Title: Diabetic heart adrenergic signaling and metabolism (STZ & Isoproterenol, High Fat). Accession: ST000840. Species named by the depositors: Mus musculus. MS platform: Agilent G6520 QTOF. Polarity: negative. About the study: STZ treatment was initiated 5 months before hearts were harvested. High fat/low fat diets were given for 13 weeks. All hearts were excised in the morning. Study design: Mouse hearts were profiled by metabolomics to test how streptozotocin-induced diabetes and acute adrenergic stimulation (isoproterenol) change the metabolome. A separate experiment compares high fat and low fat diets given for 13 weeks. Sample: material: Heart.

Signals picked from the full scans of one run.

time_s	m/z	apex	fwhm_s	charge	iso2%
277	316.866	6.8e2	20	-	-
277	272.086	6.7e2	9	-	-
278	326.015	9.6e2	20	-	-
280	234.985	1.0e3	46	-	-
281	195.798	1.0e3	86	-	-
281	212.069	8.8e2	59	-	-
282	521.085	7.9e2	155	-	-
283	262.992	9.7e2	25	-	-
283	938.950	8.1e2	47	-	-
283	230.973	6.7e2	9	-	-
284	209.054	7.8e2	20	-	-
285	174.048	1.3e3	21	-	-
285	162.828	7.9e2	33	-	-
285	199.793	7.0e2	56	-	-
286	196.893	1.1e3	13	-	-
287	465.106	1.2e3	9	-	-
287	196.890	9.8e2	16	-	-
287	248.032	9.1e2	14	-	-
287	330.903	8.2e2	22	-	-
287	422.207	7.5e2	22	-	-
288	519.087	1.2e3	86	-	-
288	198.943	1.2e3	21	-	-
288	487.250	6.7e2	10	-	-
289	276.034	8.0e2	23	-	-
289	209.056	6.9e2	13	-	-
289	515.250	6.8e2	26	-	-
290	262.988	1.2e3	14	-	-
290	339.016	1.1e3	102	-	-
290	430.958	7.3e2	7	-	-
290	180.979	7.2e2	40	-	-
291	347.074	7.2e2	13	-	-
292	192.056	7.7e2	18	-	-
293	214.900	9.5e2	33	-	-
294	290.045	8.0e2	23	-	-
296	380.955	8.1e2	78	-	-
296	347.068	7.8e2	6	-	-
296	638.178	7.2e2	26	-	-
296	314.890	6.7e2	24	-	-
297	233.911	1.2e3	19	-	-
297	265.012	1.1e3	33	-	-
297	291.083	8.7e2	29	-	-
297	248.032	8.4e2	33	-	-
297	198.944	8.2e2	21	-	-
297	329.268	8.1e2	14	-	-
297	330.962	6.9e2	10	-	-
299	230.903	7.6e2	28	-	-
299	134.962	7.3e2	39	-	-
299	318.128	6.7e2	10	-	-
300	130.983	7.7e2	51	-	-
300	407.142	7.2e2	8	-	-
300	487.255	6.7e2	9	-	-
301	265.131	9.2e2	23	-	-
302	262.992	1.3e3	12	-	-
302	280.967	8.3e2	11	-	-
302	230.973	7.6e2	17	-	-
302	253.003	7.1e2	15	-	-
303	329.079	7.5e2	7	-	-
304	330.959	8.8e2	7	-	-
304	422.209	7.4e2	17	-	-
305	250.966	6.7e2	18	-	-
305	330.902	6.7e2	7	-	-
306	196.894	8.8e2	15	-	-
307	519.087	1.2e3	145	-	-
308	347.069	7.5e2	14	-	-
309	261.041	1.2e3	65	-	-
309	174.047	1.1e3	57	-	-
309	176.887	1.0e3	17	-	-
310	209.055	7.9e2	22	-	-
311	202.041	8.9e2	50	-	-
312	280.972	6.9e2	8	-	-
312	198.882	6.8e2	41	-	-
313	157.111	1.2e3	16	-	-
314	233.910	1.1e3	17	-	-
314	330.904	8.6e2	10	-	-
315	256.221	1.1e3	70	-	-
315	120.027	8.6e2	93	-	-
315	515.252	7.9e2	60	-	-
316	280.967	7.4e2	6	-	-
316	276.035	7.0e2	13	-	-
317	711.909	9.7e2	28	-	-
317	265.010	9.0e2	9	-	-
320	135.885	8.8e2	5	-	-
320	407.135	8.0e2	9	-	-
321	329.270	1.0e3	219	-	-
322	330.900	1.0e3	9	-	-
323	369.223	8.7e2	12	-	-
323	316.863	8.2e2	64	-	-
325	330.958	8.3e2	10	-	-
325	152.928	7.3e2	63	-	-
326	262.989	9.8e2	7	-	-
326	291.079	7.2e2	6	-	-
327	195.894	1.2e3	152	-	-
327	173.947	8.3e2	10	-	-
327	638.183	6.8e2	35	-	-
328	170.821	7.2e2	24	-	-
329	326.014	8.0e2	41	-	-
330	198.944	8.5e2	17	-	-
330	202.040	8.4e2	25	-	-
330	272.087	8.0e2	80	-	-
330	407.143	7.0e2	8	-	-
